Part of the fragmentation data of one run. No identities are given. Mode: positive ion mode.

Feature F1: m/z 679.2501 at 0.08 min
ions = {337.103: 0.51, 338.109: 0.08, 365.062: 0.02, 365.135: 1.00, 366.140: 0.25, 367.144: 0.05, 368.144: 0.02, 622.026: 0.02}

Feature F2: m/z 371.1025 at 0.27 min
ions = {147.040: 0.29, 153.040: 0.19, 155.025: 0.17, 161.028: 0.21, 162.045: 0.19, 173.031: 0.39, 174.041: 0.22, 177.007: 0.15, 183.050: 0.55, 185.030: 0.18, 189.007: 0.15, 191.039: 0.55, 192.055: 1.00, 193.055: 0.26, 200.044: 0.74, 203.041: 0.19, 219.018: 0.21, 281.069: 0.26}

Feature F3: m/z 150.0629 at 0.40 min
ions = {77.040: 0.24, 95.050: 0.24, 105.035: 1.00, 106.036: 0.11}

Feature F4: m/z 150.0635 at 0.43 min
ions = {77.040: 0.19, 95.050: 0.32, 105.008: 0.05, 105.034: 1.00, 106.038: 0.13}

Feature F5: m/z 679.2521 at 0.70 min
ions = {337.105: 0.53, 338.110: 0.11, 339.113: 0.03, 365.137: 1.00, 366.140: 0.22, 367.133: 0.02}

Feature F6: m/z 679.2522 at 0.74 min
ions = {243.098: 0.02, 337.044: 0.01, 337.105: 0.47, 338.107: 0.10, 339.116: 0.01, 365.083: 0.03, 365.137: 1.00, 366.092: 0.02, 366.139: 0.21, 367.138: 0.02}

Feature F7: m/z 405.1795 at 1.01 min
ions = {143.107: 0.06, 149.063: 0.03, 181.054: 0.07, 199.064: 0.27, 200.064: 0.03, 217.075: 1.00, 218.081: 0.07, 227.059: 0.09, 235.084: 0.29, 239.076: 0.02, 240.090: 0.03, 243.088: 0.04, 245.070: 0.77, 246.073: 0.05, 263.080: 0.31, 264.084: 0.04, 323.146: 0.02, 341.162: 0.04}

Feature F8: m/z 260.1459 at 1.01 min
ions = {118.046: 0.24, 125.096: 0.14, 127.052: 0.16, 143.108: 0.09, 144.060: 0.18, 151.071: 0.08, 162.081: 0.20, 171.086: 1.00, 173.051: 0.05, 180.090: 0.46, 181.055: 0.07, 191.061: 0.05, 197.015: 0.06, 199.063: 0.21, 215.022: 0.05, 217.075: 0.64, 218.079: 0.06, 235.084: 0.10}

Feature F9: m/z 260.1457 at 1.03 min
ions = {107.087: 0.08, 118.046: 0.18, 125.097: 0.10, 127.053: 0.30, 143.108: 0.10, 144.063: 0.24, 151.069: 0.07, 162.081: 0.11, 171.085: 1.00, 172.085: 0.11, 173.047: 0.09, 180.091: 0.45, 191.062: 0.07, 197.015: 0.08, 199.065: 0.24, 217.075: 0.38, 218.081: 0.10, 235.086: 0.15}

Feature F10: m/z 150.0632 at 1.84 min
ions = {77.040: 0.21, 95.049: 0.32, 105.037: 1.00, 106.038: 0.05}

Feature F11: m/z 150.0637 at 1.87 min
ions = {77.041: 0.14, 95.049: 0.18, 105.001: 0.04, 105.036: 1.00, 106.039: 0.05, 150.064: 0.04}

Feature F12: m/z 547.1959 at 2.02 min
ions = {233.080: 0.16, 234.078: 0.01, 235.045: 0.01, 337.106: 1.00, 338.107: 0.22, 339.109: 0.03, 407.060: 0.02}

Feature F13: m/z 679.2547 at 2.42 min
ions = {327.142: 0.01, 337.106: 0.61, 338.110: 0.10, 339.113: 0.02, 365.019: 0.01, 365.137: 1.00, 366.142: 0.23, 367.143: 0.04, 469.127: 0.02}

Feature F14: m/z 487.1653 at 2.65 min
ions = {209.080: 0.42, 210.083: 0.07, 215.028: 0.02, 217.079: 0.03, 226.031: 0.03, 241.144: 0.03, 243.062: 0.03, 251.125: 0.03, 261.068: 0.03, 261.110: 0.02, 267.125: 0.03, 273.088: 0.02, 281.136: 0.03, 299.147: 0.03, 301.075: 1.00, 302.079: 0.17, 303.073: 0.03, 319.084: 0.02}

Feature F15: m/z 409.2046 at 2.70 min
ions = {391.197: 1.00, 392.199: 0.14, 393.199: 0.03, 407.189: 0.06, 409.202: 0.91}

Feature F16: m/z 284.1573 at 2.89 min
ions = {95.051: 0.11, 105.037: 0.10, 105.072: 0.08, 109.065: 0.10, 145.102: 0.08, 165.094: 0.12, 180.114: 0.06, 198.152: 0.07, 205.079: 0.06, 205.127: 0.08, 207.105: 0.12, 215.021: 0.07, 265.143: 1.00, 266.153: 0.10, 282.136: 0.12, 284.157: 0.27}

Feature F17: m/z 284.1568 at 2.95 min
ions = {81.072: 0.10, 95.089: 0.11, 135.079: 0.13, 145.103: 0.16, 207.102: 0.13, 215.063: 0.10, 265.143: 1.00, 266.148: 0.25, 282.137: 0.11, 284.159: 0.27}

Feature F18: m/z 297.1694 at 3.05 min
ions = {99.040: 0.05, 105.037: 0.06, 123.085: 0.05, 123.117: 0.06, 125.063: 0.06, 135.078: 0.05, 137.059: 0.05, 145.104: 0.06, 149.059: 0.09, 151.017: 0.05, 197.022: 0.05, 215.030: 0.10, 217.078: 0.05, 231.055: 0.10, 249.067: 0.12, 279.157: 0.07, 295.153: 0.29, 297.170: 1.00}

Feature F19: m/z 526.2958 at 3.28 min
ions = {151.040: 0.12, 180.084: 0.06, 181.051: 0.42, 215.020: 0.08, 225.117: 0.09, 251.128: 0.06, 265.106: 0.08, 265.143: 0.41, 267.127: 0.15, 267.159: 0.86, 268.162: 0.09, 269.139: 0.07, 281.138: 0.12, 283.153: 0.41, 313.098: 0.06, 323.153: 0.08, 523.267: 0.08, 526.296: 1.00}

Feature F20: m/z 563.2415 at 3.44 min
ions = {227.061: 0.05, 245.072: 0.16, 247.096: 0.09, 263.083: 0.20, 267.160: 0.24, 281.090: 0.03, 285.134: 0.03, 291.123: 0.05, 301.100: 0.37, 302.101: 0.07, 305.141: 0.03, 317.073: 0.03, 319.109: 1.00, 320.112: 0.15, 321.135: 0.15, 323.148: 0.03, 337.110: 0.06, 563.241: 0.08}

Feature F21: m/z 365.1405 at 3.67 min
ions = {109.067: 0.17, 125.099: 0.13, 135.081: 0.15, 136.082: 0.13, 149.064: 0.13, 149.095: 0.13, 167.072: 0.20, 189.092: 0.14, 217.128: 0.13, 243.099: 0.13, 303.175: 0.13, 309.171: 0.16, 331.189: 0.14, 347.186: 0.20, 349.202: 0.83, 363.185: 0.19, 365.145: 1.00}

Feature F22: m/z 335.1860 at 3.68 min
ions = {105.035: 0.55, 106.039: 0.08, 145.019: 0.07, 149.062: 0.42, 150.066: 0.19, 160.994: 0.08, 163.031: 0.17, 179.003: 0.13, 181.042: 0.10, 197.015: 0.32, 207.055: 0.12, 215.024: 0.43, 230.073: 1.00, 267.056: 0.24, 268.066: 0.07, 285.067: 0.47, 286.070: 0.08, 335.186: 0.48}

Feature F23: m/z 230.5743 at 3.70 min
ions = {77.041: 0.06, 95.051: 0.11, 105.036: 1.00, 106.039: 0.08, 119.002: 0.02, 137.014: 0.02, 145.019: 0.03, 149.061: 0.58, 150.066: 0.10, 160.993: 0.14, 163.029: 0.04, 179.004: 0.23, 180.006: 0.04, 181.040: 0.03, 197.014: 0.44, 198.019: 0.04, 215.025: 0.77, 216.029: 0.07}

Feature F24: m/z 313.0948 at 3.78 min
ions = {105.036: 0.36, 106.040: 0.03, 123.083: 0.01, 125.059: 0.02, 125.099: 0.02, 135.084: 0.01, 145.104: 0.01, 149.062: 1.00, 150.065: 0.07, 150.985: 0.03, 151.042: 0.16, 152.042: 0.01, 181.047: 0.02, 211.074: 0.01, 215.027: 0.02, 237.087: 0.01, 285.064: 0.01, 311.186: 0.02}

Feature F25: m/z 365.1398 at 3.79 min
ions = {105.036: 0.14, 123.078: 0.09, 135.085: 0.16, 145.103: 0.15, 151.042: 0.12, 181.051: 0.43, 207.098: 0.09, 215.024: 0.09, 249.147: 0.10, 251.127: 0.39, 285.065: 0.17, 293.136: 0.13, 331.193: 0.09, 347.190: 0.10, 349.202: 1.00, 350.206: 0.14, 363.180: 0.21, 363.219: 0.08}

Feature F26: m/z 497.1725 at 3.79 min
ions = {125.063: 0.05, 151.041: 1.00, 152.045: 0.10, 153.056: 0.09, 154.064: 0.04, 169.051: 0.09, 181.053: 0.04, 185.083: 0.36, 215.025: 0.05, 233.079: 0.04, 267.059: 0.07, 285.067: 0.08, 289.145: 0.03, 295.084: 0.06, 301.102: 0.05, 303.034: 0.05, 313.096: 0.03, 495.259: 0.04}

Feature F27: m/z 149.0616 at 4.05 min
ions = {77.041: 0.24, 78.041: 0.04, 95.052: 0.19, 96.054: 0.04, 105.036: 1.00, 106.042: 0.07, 149.061: 0.14}

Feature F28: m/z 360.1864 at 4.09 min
ions = {105.035: 0.66, 107.089: 0.10, 109.068: 0.07, 141.091: 0.07, 143.105: 0.06, 149.059: 0.06, 163.077: 1.00, 164.081: 0.12, 167.072: 0.07, 193.125: 0.07}

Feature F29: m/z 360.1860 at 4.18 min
ions = {105.035: 0.63, 106.040: 0.05, 107.086: 0.05, 133.106: 0.07, 137.097: 0.08, 139.080: 0.08, 149.063: 0.07, 153.092: 0.09, 163.077: 1.00, 164.083: 0.09, 259.177: 0.06}

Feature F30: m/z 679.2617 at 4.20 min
ions = {335.187: 0.03, 337.108: 0.59, 337.201: 0.03, 338.114: 0.10, 339.110: 0.03, 351.223: 0.03, 363.184: 0.10, 365.066: 0.03, 365.140: 1.00, 365.200: 0.12, 365.249: 0.02, 366.143: 0.19, 366.204: 0.04, 367.145: 0.04, 367.215: 0.09, 393.197: 0.02, 407.209: 0.02, 677.368: 0.02}

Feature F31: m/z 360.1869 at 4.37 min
ions = {105.035: 0.66, 106.036: 0.05, 109.102: 0.04, 125.063: 0.04, 125.097: 0.05, 149.098: 0.04, 151.116: 0.04, 157.088: 0.05, 163.077: 1.00, 209.125: 0.04, 259.170: 0.04}

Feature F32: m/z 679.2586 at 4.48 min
ions = {163.076: 0.03, 181.051: 0.06, 335.185: 0.03, 337.109: 0.60, 337.204: 0.02, 338.115: 0.14, 339.128: 0.02, 351.223: 0.02, 363.156: 0.03, 363.184: 0.04, 365.142: 1.00, 365.197: 0.06, 366.146: 0.23, 367.143: 0.02, 367.182: 0.05, 367.212: 0.09, 385.202: 0.02, 677.319: 0.03}

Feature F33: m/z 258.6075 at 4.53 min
ions = {77.040: 0.02, 95.051: 0.04, 105.035: 1.00, 106.038: 0.10, 160.995: 0.05, 163.078: 0.48, 164.080: 0.06, 179.003: 0.11, 183.033: 0.01, 191.063: 0.02, 193.021: 0.02, 197.015: 0.19, 198.018: 0.02, 209.076: 0.02, 215.027: 0.25, 216.031: 0.03, 229.044: 0.02, 255.056: 0.01}

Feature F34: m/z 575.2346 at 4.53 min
ions = {261.113: 0.42, 262.116: 0.07, 263.123: 0.01, 335.153: 0.02, 335.188: 0.03, 337.110: 1.00, 337.204: 0.02, 338.114: 0.20, 339.118: 0.03, 339.186: 0.02, 365.144: 0.02}

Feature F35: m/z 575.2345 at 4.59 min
ions = {261.114: 0.57, 262.117: 0.08, 263.119: 0.01, 335.190: 0.02, 337.111: 1.00, 337.206: 0.01, 338.114: 0.23, 339.118: 0.03, 365.137: 0.02}

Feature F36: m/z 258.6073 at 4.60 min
ions = {95.051: 0.03, 105.036: 1.00, 106.039: 0.12, 112.991: 0.03, 123.044: 0.04, 133.020: 0.02, 149.012: 0.02, 160.992: 0.07, 163.077: 0.39, 164.082: 0.08, 179.005: 0.22, 189.047: 0.02, 193.021: 0.03, 197.015: 0.36, 198.018: 0.03, 215.025: 0.62, 216.027: 0.07, 233.036: 0.04}

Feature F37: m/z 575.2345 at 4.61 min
ions = {261.114: 0.65, 262.116: 0.10, 263.118: 0.01, 311.063: 0.01, 335.188: 0.06, 337.110: 1.00, 337.204: 0.02, 338.113: 0.21, 339.117: 0.03, 339.182: 0.01}

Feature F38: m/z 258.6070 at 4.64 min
ions = {105.036: 1.00, 106.041: 0.07, 123.045: 0.02, 131.001: 0.02, 160.994: 0.04, 163.078: 0.40, 164.081: 0.04, 179.004: 0.09, 197.015: 0.21, 207.055: 0.04, 215.026: 0.29, 216.029: 0.02, 217.022: 0.02, 229.056: 0.02, 233.038: 0.02}

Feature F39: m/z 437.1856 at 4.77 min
ions = {91.056: 0.02, 121.067: 0.02, 133.104: 0.02, 145.101: 0.02, 149.063: 0.03, 175.114: 0.09, 235.136: 0.17, 236.144: 0.02, 293.139: 0.02, 317.139: 0.06, 377.165: 0.14, 378.166: 0.02, 417.269: 0.02, 434.259: 0.04, 435.169: 1.00, 435.246: 0.32, 435.279: 0.38, 437.187: 0.09}

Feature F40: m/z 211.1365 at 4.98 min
ions = {77.040: 0.05, 82.992: 0.07, 91.056: 0.07, 95.052: 0.22, 95.088: 0.06, 105.036: 1.00, 149.062: 0.49, 151.118: 0.08, 205.045: 0.05}

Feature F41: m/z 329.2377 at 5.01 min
ions = {81.073: 0.04, 95.087: 0.04, 97.067: 0.03, 105.036: 0.22, 109.103: 0.04, 119.087: 0.03, 121.103: 0.04, 133.102: 0.04, 137.100: 0.03, 139.114: 0.10, 149.063: 1.00, 149.097: 0.05, 151.115: 0.04, 155.108: 0.04, 157.125: 0.08, 173.120: 0.04, 211.137: 0.06, 293.217: 0.07}

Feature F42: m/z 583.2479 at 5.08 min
ions = {143.088: 0.12, 201.132: 0.26, 202.135: 0.09, 219.140: 0.08, 261.119: 0.08, 261.155: 0.09, 267.162: 0.30, 283.139: 0.13, 337.113: 0.11, 343.159: 0.13, 403.177: 0.19, 463.200: 0.44, 523.225: 0.69, 524.231: 0.22, 580.357: 0.15, 581.296: 0.14, 581.343: 0.20, 583.246: 1.00}

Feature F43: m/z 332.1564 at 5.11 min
ions = {95.088: 0.01, 105.036: 0.21, 121.031: 0.13, 125.098: 0.01, 149.063: 1.00, 150.066: 0.07, 165.059: 0.13}

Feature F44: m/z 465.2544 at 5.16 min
ions = {105.035: 0.13, 125.097: 0.09, 149.027: 0.19, 149.062: 0.66, 203.136: 0.06, 207.105: 0.05, 227.131: 0.10, 233.083: 0.06, 245.079: 0.06, 249.116: 0.11, 267.156: 0.07, 381.104: 0.06, 411.239: 0.08, 429.255: 0.07, 463.242: 0.28, 463.273: 0.33, 465.255: 1.00}

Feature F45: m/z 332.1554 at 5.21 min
ions = {93.072: 0.02, 105.036: 0.22, 107.088: 0.02, 111.050: 0.01, 121.030: 0.09, 121.103: 0.02, 123.084: 0.01, 133.104: 0.01, 135.087: 0.01, 147.120: 0.01, 149.063: 1.00, 150.063: 0.07, 153.095: 0.02, 165.057: 0.13, 166.059: 0.02}

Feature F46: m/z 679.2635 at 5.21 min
ions = {189.108: 0.02, 335.191: 0.06, 337.111: 0.67, 337.208: 0.04, 338.115: 0.08, 339.117: 0.02, 347.188: 0.02, 349.207: 0.05, 351.213: 0.03, 353.106: 0.28, 353.233: 0.03, 365.143: 1.00, 365.201: 0.04, 366.147: 0.25, 367.151: 0.04, 367.220: 0.02, 411.192: 0.03, 677.403: 0.05}

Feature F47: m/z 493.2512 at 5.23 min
ions = {149.066: 0.04, 153.097: 0.04, 175.081: 0.04, 189.115: 0.07, 191.151: 0.04, 211.099: 0.05, 215.025: 0.05, 227.132: 0.06, 249.115: 0.37, 250.115: 0.08, 283.161: 0.04, 305.141: 0.20, 306.149: 0.05, 335.188: 0.05, 490.287: 0.04, 491.272: 0.25, 491.301: 0.20, 493.251: 1.00}

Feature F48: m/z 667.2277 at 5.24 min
ions = {227.134: 0.07, 287.173: 0.05, 335.186: 0.10, 335.227: 0.10, 337.112: 0.82, 338.114: 0.18, 351.187: 0.05, 351.222: 0.07, 353.106: 1.00, 353.203: 0.09, 353.234: 0.05, 354.110: 0.21, 489.213: 0.04, 549.234: 0.04, 609.263: 0.17, 665.323: 0.04, 665.385: 0.05, 665.429: 0.05}

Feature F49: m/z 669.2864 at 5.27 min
ions = {169.103: 0.11, 227.147: 0.16, 337.112: 0.43, 338.110: 0.10, 353.105: 0.36, 353.199: 0.22, 353.233: 0.10, 354.113: 0.08, 369.170: 0.09, 489.217: 0.15, 490.224: 0.06, 549.240: 0.20, 550.242: 0.08, 609.261: 0.59, 610.271: 0.19, 622.039: 0.09, 667.342: 0.10, 669.284: 1.00}

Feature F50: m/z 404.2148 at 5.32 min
ions = {83.050: 0.05, 85.031: 0.04, 93.073: 0.13, 105.047: 0.05, 105.072: 1.00, 106.076: 0.10, 111.047: 0.20, 119.052: 0.08, 121.068: 0.98, 122.070: 0.09, 129.056: 0.16, 139.075: 0.04, 147.071: 0.10, 149.063: 0.03, 153.032: 0.04, 163.080: 0.03, 267.129: 0.03, 387.189: 0.04}

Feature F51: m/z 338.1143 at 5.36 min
ions = {105.036: 0.25, 123.081: 0.23, 133.107: 0.22, 149.100: 0.25, 336.192: 0.21, 338.111: 1.00}

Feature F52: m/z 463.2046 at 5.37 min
ions = {93.072: 0.05, 121.104: 0.05, 125.102: 0.09, 139.087: 0.05, 155.101: 0.05, 227.133: 0.07, 243.090: 0.11, 255.162: 0.05, 347.118: 0.12, 348.115: 0.05, 405.220: 0.05, 443.280: 0.06, 460.258: 0.06, 461.219: 0.08, 461.262: 0.17, 461.296: 0.13, 463.205: 1.00}

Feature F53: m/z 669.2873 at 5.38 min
ions = {169.104: 0.08, 227.147: 0.17, 228.149: 0.06, 337.114: 0.13, 337.203: 0.07, 353.207: 0.10, 355.254: 0.08, 369.167: 0.07, 409.173: 0.09, 429.190: 0.10, 489.218: 0.13, 549.245: 0.25, 550.242: 0.10, 609.264: 0.52, 610.271: 0.16, 622.039: 0.08, 667.339: 0.12, 669.284: 1.00}

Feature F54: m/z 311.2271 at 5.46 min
ions = {91.057: 0.05, 95.087: 0.08, 97.065: 0.05, 105.037: 0.42, 107.093: 0.05, 109.105: 0.06, 119.052: 0.17, 119.086: 0.05, 123.083: 0.07, 125.100: 0.08, 131.089: 0.08, 135.083: 0.07, 137.099: 0.09, 147.049: 0.10, 147.080: 0.05, 149.063: 1.00, 149.099: 0.07, 209.121: 0.08}

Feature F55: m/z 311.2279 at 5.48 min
ions = {67.056: 0.05, 91.057: 0.05, 93.074: 0.11, 95.089: 0.05, 105.036: 0.41, 107.086: 0.10, 121.069: 0.05, 121.103: 0.08, 131.087: 0.06, 133.108: 0.05, 137.101: 0.05, 147.082: 0.06, 149.062: 1.00, 149.133: 0.07, 157.099: 0.06, 159.122: 0.05, 209.119: 0.05, 275.210: 0.06}

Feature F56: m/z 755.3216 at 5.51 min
ions = {253.163: 0.09, 254.163: 0.03, 313.185: 0.07, 369.205: 0.03, 395.191: 0.03, 409.166: 0.05, 455.214: 0.04, 515.240: 0.05, 516.234: 0.04, 575.251: 0.07, 635.281: 0.18, 636.284: 0.06, 695.301: 0.46, 696.303: 0.17, 697.301: 0.04, 753.388: 0.04, 753.487: 0.05, 755.324: 1.00}

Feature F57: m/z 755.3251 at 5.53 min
ions = {195.120: 0.04, 253.168: 0.09, 313.186: 0.09, 409.177: 0.04, 439.241: 0.03, 441.192: 0.03, 455.215: 0.05, 515.236: 0.06, 575.255: 0.08, 576.259: 0.04, 635.283: 0.24, 636.281: 0.04, 695.301: 0.40, 696.302: 0.16, 697.304: 0.04, 753.394: 0.04, 753.423: 0.05, 755.324: 1.00}

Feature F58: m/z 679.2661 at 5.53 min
ions = {335.191: 0.03, 335.228: 0.04, 337.112: 0.56, 338.114: 0.07, 351.223: 0.05, 363.188: 0.03, 363.220: 0.03, 365.144: 1.00, 366.148: 0.26, 367.155: 0.05, 367.190: 0.03, 369.183: 0.03, 383.182: 0.03, 385.200: 0.07, 676.406: 0.02, 677.320: 0.03, 677.396: 0.03, 677.450: 0.03}

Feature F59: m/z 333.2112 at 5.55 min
ions = {93.071: 0.01, 95.049: 0.02, 95.089: 0.02, 97.103: 0.01, 105.035: 0.26, 106.040: 0.03, 107.089: 0.03, 109.100: 0.01, 125.098: 0.02, 133.108: 0.03, 149.063: 1.00, 150.067: 0.11, 215.028: 0.02, 217.128: 0.02, 245.072: 0.03, 331.195: 0.02, 333.214: 0.04}

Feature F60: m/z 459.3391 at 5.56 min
ions = {99.048: 0.04, 207.142: 0.04, 227.135: 0.05, 245.076: 0.04, 457.237: 0.04, 457.282: 0.04, 457.323: 0.11, 459.336: 1.00}

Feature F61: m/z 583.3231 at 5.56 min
ions = {123.121: 0.06, 189.118: 0.09, 213.116: 0.09, 227.134: 0.19, 267.158: 0.13, 268.167: 0.06, 337.114: 0.32, 338.112: 0.07, 353.204: 0.06, 395.212: 0.19, 409.233: 0.09, 413.231: 0.08, 423.210: 0.07, 551.425: 0.07, 558.027: 0.09, 580.358: 0.12, 581.344: 0.39, 583.320: 1.00}

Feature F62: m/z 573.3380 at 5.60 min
ions = {123.083: 0.06, 125.098: 0.13, 189.115: 0.14, 227.132: 0.24, 228.137: 0.07, 245.143: 0.12, 261.115: 0.54, 262.117: 0.06, 335.222: 0.06, 337.111: 1.00, 338.119: 0.14, 365.144: 0.37, 369.233: 0.09, 385.225: 0.06, 410.232: 0.07, 570.344: 0.24, 571.317: 0.12, 571.348: 0.18}

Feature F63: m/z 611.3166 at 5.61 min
ions = {171.108: 0.01, 189.114: 0.01, 197.081: 0.01, 211.098: 0.05, 212.100: 0.01, 213.114: 0.02, 227.135: 0.03, 267.163: 0.01, 337.114: 0.02, 401.220: 0.01, 415.245: 0.01, 423.208: 0.17, 424.213: 0.03, 425.209: 0.01, 437.222: 0.11, 438.227: 0.03, 609.336: 0.04, 611.315: 1.00}

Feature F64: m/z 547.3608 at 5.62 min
ions = {125.098: 0.25, 143.110: 0.11, 153.094: 0.09, 171.106: 0.19, 189.113: 0.18, 217.147: 0.11, 227.132: 0.24, 233.085: 0.13, 245.141: 0.10, 335.227: 0.14, 337.111: 1.00, 338.114: 0.22, 369.237: 0.14, 387.245: 0.31, 388.250: 0.11, 529.349: 0.11, 545.316: 0.16, 545.358: 0.28}

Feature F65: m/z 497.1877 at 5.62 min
ions = {107.088: 0.05, 125.099: 0.05, 133.089: 0.09, 147.116: 0.05, 149.062: 0.05, 209.156: 0.06, 233.083: 0.09, 247.091: 0.05, 261.115: 0.13, 263.084: 0.07, 381.097: 0.09, 495.259: 0.10, 495.299: 0.20, 497.187: 1.00}

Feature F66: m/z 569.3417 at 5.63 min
ions = {121.106: 0.09, 125.099: 0.25, 139.080: 0.11, 189.118: 0.11, 227.130: 0.15, 261.117: 0.11, 337.112: 0.13, 371.224: 0.09, 383.217: 0.10, 397.229: 0.16, 409.229: 0.20, 410.227: 0.10, 566.314: 0.10, 566.358: 0.11, 567.283: 0.18, 567.323: 0.50, 567.360: 0.41, 569.338: 1.00}

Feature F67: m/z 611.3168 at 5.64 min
ions = {125.098: 0.02, 197.084: 0.02, 211.098: 0.05, 213.116: 0.02, 227.134: 0.05, 249.118: 0.01, 267.163: 0.02, 337.108: 0.04, 401.228: 0.02, 423.209: 0.19, 424.210: 0.06, 425.211: 0.02, 437.223: 0.10, 438.223: 0.02, 439.231: 0.01, 608.323: 0.02, 609.345: 0.05, 611.316: 1.00}

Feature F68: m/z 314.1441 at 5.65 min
ions = {67.058: 0.01, 81.073: 0.02, 95.051: 0.02, 95.089: 0.01, 105.036: 0.33, 105.073: 0.01, 106.040: 0.03, 121.104: 0.03, 133.105: 0.02, 149.021: 0.01, 149.063: 1.00, 150.067: 0.11, 161.135: 0.01, 227.063: 0.01, 231.056: 0.01, 245.077: 0.03, 263.087: 0.02, 279.239: 0.01}

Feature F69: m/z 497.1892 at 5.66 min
ions = {105.037: 0.02, 123.084: 0.02, 125.100: 0.02, 133.093: 0.02, 149.059: 0.01, 151.113: 0.01, 157.087: 0.02, 179.115: 0.01, 223.135: 0.01, 233.083: 0.28, 234.084: 0.03, 235.140: 0.02, 261.116: 0.04, 381.103: 0.28, 382.109: 0.05, 494.315: 0.02, 495.318: 0.03, 497.188: 1.00}

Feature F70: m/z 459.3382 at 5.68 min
ions = {99.047: 0.05, 105.037: 0.04, 133.104: 0.05, 155.108: 0.03, 173.105: 0.05, 197.016: 0.05, 233.084: 0.06, 457.237: 0.04, 457.323: 0.21, 459.339: 1.00}

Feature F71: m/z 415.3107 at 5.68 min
ions = {125.097: 0.06, 149.064: 0.05, 153.094: 0.05, 229.146: 0.04, 413.231: 0.04, 413.295: 0.20, 415.312: 1.00}

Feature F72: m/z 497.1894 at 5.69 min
ions = {89.064: 0.02, 129.055: 0.07, 133.104: 0.03, 149.063: 0.02, 149.097: 0.02, 151.114: 0.02, 163.117: 0.02, 233.083: 0.17, 234.087: 0.03, 261.114: 0.06, 272.108: 0.02, 277.074: 0.16, 375.147: 0.03, 381.102: 0.19, 382.103: 0.04, 494.294: 0.02, 495.302: 0.06, 497.189: 1.00}

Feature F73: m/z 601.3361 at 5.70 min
ions = {123.080: 0.09, 125.097: 0.13, 153.092: 0.09, 171.103: 0.14, 187.102: 0.08, 189.116: 0.18, 227.132: 0.49, 245.146: 0.07, 261.117: 0.10, 365.145: 0.21, 397.229: 0.19, 409.226: 0.10, 410.238: 0.10, 413.230: 0.29, 583.323: 0.18, 584.330: 0.09, 598.341: 1.00, 599.346: 0.39}

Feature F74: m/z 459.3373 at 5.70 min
ions = {149.099: 0.04, 263.084: 0.06, 457.267: 0.09, 457.319: 0.17, 459.340: 1.00}

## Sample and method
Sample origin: Homo sapiens
Acquired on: maXis
Study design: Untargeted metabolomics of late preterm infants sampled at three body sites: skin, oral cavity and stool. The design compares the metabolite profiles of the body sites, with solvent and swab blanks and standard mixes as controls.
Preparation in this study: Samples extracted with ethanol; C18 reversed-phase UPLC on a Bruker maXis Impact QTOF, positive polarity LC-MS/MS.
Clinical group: healthy late preterm infant
Method: C18 RP-UPLC maXis Impact positive mode
Material: skin swab
